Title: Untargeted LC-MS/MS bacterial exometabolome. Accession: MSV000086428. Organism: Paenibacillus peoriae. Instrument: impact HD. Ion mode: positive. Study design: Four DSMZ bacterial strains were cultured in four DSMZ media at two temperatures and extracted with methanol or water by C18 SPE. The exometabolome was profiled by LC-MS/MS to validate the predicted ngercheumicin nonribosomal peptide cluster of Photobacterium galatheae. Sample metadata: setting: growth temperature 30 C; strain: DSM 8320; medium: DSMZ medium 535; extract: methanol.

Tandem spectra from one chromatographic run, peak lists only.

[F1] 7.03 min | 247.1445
104.9491 11
124.0471 100
148.0510 34
165.0815 10
166.9758 7
184.8572 13
185.8620 5

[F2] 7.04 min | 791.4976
661.3541 1
735.4334 4
736.4339 2
791.4963 100

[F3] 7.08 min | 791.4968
735.4283 3
736.4341 1
791.4967 100

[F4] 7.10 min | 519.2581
104.9475 2
123.0768 3
184.8596 8
186.9646 3
357.1306 2
444.3781 2
459.4110 2
517.3798 3
517.4520 3
519.2570 100

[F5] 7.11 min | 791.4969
198.9474 1
661.3551 1
679.3719 1
735.4337 4
736.4406 2
791.4968 100

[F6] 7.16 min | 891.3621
184.8584 1
329.1408 1
415.1333 4
416.1293 1
499.1990 1
871.3817 1
891.3627 100

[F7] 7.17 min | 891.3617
184.8609 1
284.7999 1
399.2081 1
415.1368 4
416.1397 1
469.1781 1
499.1914 1
774.5122 1
891.3612 100

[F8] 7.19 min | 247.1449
80.8984 13
104.9487 7
107.0172 10
107.9213 4
124.0465 100
148.0498 19
184.8569 16
189.0842 5

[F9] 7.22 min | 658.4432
120.9260 40
177.9956 15
184.8609 17
481.4213 100
482.4225 37
503.4020 79
504.4051 21
601.3799 49
602.3865 18
658.4430 17

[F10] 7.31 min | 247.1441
80.8980 9
82.8994 4
104.9522 4
124.0467 100
148.0515 26
162.0187 5
165.0775 8
184.8586 18
189.0823 7

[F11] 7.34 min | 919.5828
174.9997 2
186.9656 3
204.0602 2
254.9595 1
337.0942 1
366.1346 1
680.4336 1
752.5233 2
863.5256 3
919.5829 100

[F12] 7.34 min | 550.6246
104.9485 6
137.0182 2
184.8594 11
209.9190 2
292.2815 2
298.3311 2
326.1964 2
346.7755 3
548.3642 2
550.6271 100

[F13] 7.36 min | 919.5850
104.9496 1
204.0597 2
244.9369 1
253.0829 1
254.9615 1
685.4470 1
752.5267 1
863.5204 2
864.5163 1
919.5830 100

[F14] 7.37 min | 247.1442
80.8981 5
104.9509 5
107.0156 3
124.0469 100
148.0525 27
162.0167 4
165.0802 3
184.8585 11
189.0879 5

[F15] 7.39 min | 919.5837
186.9674 2
254.9671 1
366.1324 1
685.4330 1
752.5302 1
753.5371 1
863.5301 2
864.5209 1
917.6799 1
919.5827 100

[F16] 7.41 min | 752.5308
88.0652 8
510.2963 7
524.3139 12
575.5054 5
587.5466 9
685.4410 11
686.4446 9
749.5244 25
750.5313 10
752.5309 100

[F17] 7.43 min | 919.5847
186.9662 2
228.9618 1
254.9630 1
257.0776 1
752.5255 3
753.5197 2
863.5102 3
864.5147 1
865.5238 1
919.5845 100

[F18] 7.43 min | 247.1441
80.8997 4
82.8952 6
104.9489 9
107.0189 9
124.0476 100
148.0527 16
162.9630 6
165.0811 10
166.9747 9
184.8582 9

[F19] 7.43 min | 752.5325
184.8584 6
510.2933 6
524.3168 9
587.5464 6
685.4353 15
686.4390 8
695.4647 8
749.5212 21
750.5299 8
752.5326 100

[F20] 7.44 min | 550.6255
104.9484 2
176.0337 3
184.8585 6
185.8574 2
229.1308 1
298.3270 3
326.1959 3
346.7763 2
547.3579 2
550.6259 100

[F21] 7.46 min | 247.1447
104.9490 11
107.0169 7
107.9224 6
124.0465 100
125.0496 9
148.0510 28
165.0808 14
166.9758 4
184.8602 11

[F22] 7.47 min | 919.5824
184.8598 3
254.9603 3
266.8699 3
268.9784 3
456.8275 2
519.2623 2
685.4383 3
752.5587 3
864.5436 3
919.5815 100

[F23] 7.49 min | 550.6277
104.9470 4
179.0348 2
181.0547 2
184.8600 3
193.0533 1
209.0531 1
298.3295 3
346.7741 2
491.3282 1
550.6270 100

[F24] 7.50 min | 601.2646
176.0322 3
184.8582 5
186.9675 5
242.8271 3
337.0905 5
519.2587 100
520.2631 26
521.2642 5
599.4681 3
599.5666 3

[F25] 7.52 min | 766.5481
102.0837 3
138.0179 2
168.0339 1
519.2620 2
524.3182 17
525.3200 5
685.4380 15
686.4411 8
687.4445 2
766.5485 100

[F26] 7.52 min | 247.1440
83.0130 9
107.0170 6
124.0467 100
125.0292 7
125.0520 9
132.9465 6
148.0529 19
165.0802 21
166.9760 7
184.8584 22

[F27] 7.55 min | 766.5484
138.0181 2
144.0295 1
168.0313 2
186.0463 1
226.0454 1
524.3149 16
525.3193 5
685.4392 9
686.4445 4
766.5485 100

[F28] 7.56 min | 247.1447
80.8956 7
104.9504 13
107.0179 6
124.0467 100
125.0490 9
148.0506 30
165.0825 14
166.9780 5
184.8610 13

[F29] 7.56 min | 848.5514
524.3169 6
685.4360 12
686.4387 6
766.5486 100
767.5519 43
768.5507 10

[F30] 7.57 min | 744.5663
126.0166 29
138.0175 88
139.0198 7
144.0289 29
168.0335 40
169.0353 7
186.0470 59
204.0591 100
205.0636 14
685.4326 9

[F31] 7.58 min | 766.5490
138.0171 2
168.0326 1
186.0457 2
204.0591 1
226.0426 1
524.3153 18
525.3182 5
685.4391 3
686.4409 2
766.5474 100

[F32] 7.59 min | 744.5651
126.0156 33
138.0173 81
139.0227 4
144.0289 26
168.0329 43
169.0357 5
186.0460 44
204.0590 100
205.0625 13
685.4304 8

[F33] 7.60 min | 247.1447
80.8954 5
104.9511 5
107.0164 16
124.0470 100
125.0503 6
148.0497 17
166.9760 11
184.8588 9

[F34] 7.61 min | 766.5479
102.0829 2
126.0154 2
138.0169 2
186.0480 2
226.0428 2
524.3159 19
525.3169 5
685.4362 12
686.4418 5
766.5475 100

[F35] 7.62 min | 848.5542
186.9646 2
299.0430 3
355.0555 3
524.3129 4
685.4376 28
686.4406 11
687.4420 4
766.5464 100
767.5504 43
768.5523 13

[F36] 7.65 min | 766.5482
102.0832 3
138.0180 4
144.0306 2
519.2574 4
524.3172 14
525.3198 5
685.4402 31
686.4382 13
687.4438 3
766.5471 100

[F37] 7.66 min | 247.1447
80.8984 8
83.0121 9
104.9503 10
107.0163 13
124.0465 100
148.0516 29
165.0801 15
166.9754 13
184.8607 8
189.0837 15

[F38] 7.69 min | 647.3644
184.8600 2
197.0497 1
244.1087 2
284.8012 2
337.0932 5
587.5471 4
588.5486 3
645.3516 3
645.5026 2
647.3646 100

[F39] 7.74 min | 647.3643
184.8572 1
186.9629 1
337.0873 1
567.4828 1
587.5528 1
608.4323 1
644.5655 1
645.3776 1
645.5022 1
647.3651 100

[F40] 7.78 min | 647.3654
104.9490 3
160.9860 1
175.0051 1
337.0773 1
459.1893 1
587.5444 4
608.4224 6
609.4191 3
645.5336 1
647.3647 100

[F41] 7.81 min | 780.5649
126.0144 2
138.0183 2
168.0336 1
186.9671 1
226.0436 1
524.3154 9
525.3257 2
538.3303 4
539.3385 2
780.5644 100

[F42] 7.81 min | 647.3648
176.0339 3
209.0537 2
337.0886 7
587.5538 5
608.4160 23
609.4250 5
645.3890 2
645.4337 3
645.5509 3
647.3654 100

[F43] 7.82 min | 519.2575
71.9298 2
104.9465 4
123.0770 3
175.0040 4
186.9661 3
209.0527 2
517.2783 3
517.3770 5
517.4686 2
519.2592 100

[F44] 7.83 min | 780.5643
138.0178 2
168.0344 1
186.0459 1
226.0410 1
524.3158 11
525.3218 3
526.3234 1
538.3304 5
539.3365 2
780.5645 100

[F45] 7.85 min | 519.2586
104.9478 2
132.9474 2
176.0342 4
181.0531 3
184.8634 3
320.2467 2
516.4437 2
517.3648 4
517.4720 3
519.2554 100

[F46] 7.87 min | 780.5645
126.0152 1
138.0167 2
186.0460 2
186.9638 1
226.0451 1
524.3154 10
525.3193 3
538.3325 6
539.3373 2
780.5648 100

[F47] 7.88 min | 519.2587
104.9481 2
123.0774 2
137.0215 2
176.0363 2
186.9644 3
353.1614 2
437.1907 2
517.3715 4
517.4514 3
519.2573 100

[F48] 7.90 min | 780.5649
126.0157 1
138.0183 3
168.0334 2
226.0423 1
524.3138 10
525.3201 3
526.3236 1
538.3319 6
539.3337 2
780.5644 100

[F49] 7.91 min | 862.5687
122.9995 2
524.3155 4
525.3188 2
538.3322 3
539.3402 2
780.5648 100
781.5710 40
782.5668 12
783.5715 3

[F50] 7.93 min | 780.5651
138.0151 2
168.0336 4
186.9648 2
226.0440 1
268.9794 2
524.3146 11
525.3263 2
538.3304 5
539.3302 2
780.5651 100

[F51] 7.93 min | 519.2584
104.9477 4
123.0016 2
175.0038 2
176.0326 2
186.9694 2
237.0873 2
273.1184 2
321.1501 2
517.3696 3
519.2578 100

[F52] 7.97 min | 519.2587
104.9500 4
175.0022 2
181.0547 2
184.8595 2
209.0526 2
221.0891 3
517.2715 2
517.3573 3
517.4727 2
519.2575 100

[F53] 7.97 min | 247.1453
80.8980 5
104.9498 14
107.0167 9
124.0471 100
148.0530 14
162.0150 5
162.9697 6
165.0812 10
166.9729 7
184.8649 5

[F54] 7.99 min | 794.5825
126.0159 1
168.0336 1
186.9658 1
204.0622 1
226.0459 1
524.3154 10
525.3251 3
552.3512 7
553.3634 1
794.5829 100

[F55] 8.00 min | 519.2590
104.9500 2
123.0783 2
175.0043 2
186.9658 3
255.0999 2
268.9792 2
305.1968 2
444.3733 3
517.4750 3
519.2578 100

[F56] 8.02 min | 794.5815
126.0163 1
130.1207 1
138.0183 1
168.0325 2
204.0581 1
524.3152 9
525.3177 3
552.3470 6
553.3491 2
794.5803 100

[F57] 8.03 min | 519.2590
104.9492 7
123.0012 2
175.0052 2
181.0529 3
186.9646 2
437.2096 2
444.3830 2
517.3699 2
517.4053 3
519.2575 100

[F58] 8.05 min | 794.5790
126.0147 1
138.0186 1
168.0331 2
226.0428 1
524.3143 10
525.3190 3
526.3170 1
552.3477 6
553.3511 2
794.5789 100

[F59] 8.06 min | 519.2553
104.9497 4
175.0020 3
191.0380 2
193.0543 2
235.1089 2
437.1867 2
517.3093 2
517.3657 3
517.4731 3
519.2560 100

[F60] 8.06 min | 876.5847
217.0792 3
524.3184 3
794.5797 100
795.5806 47
796.5864 12
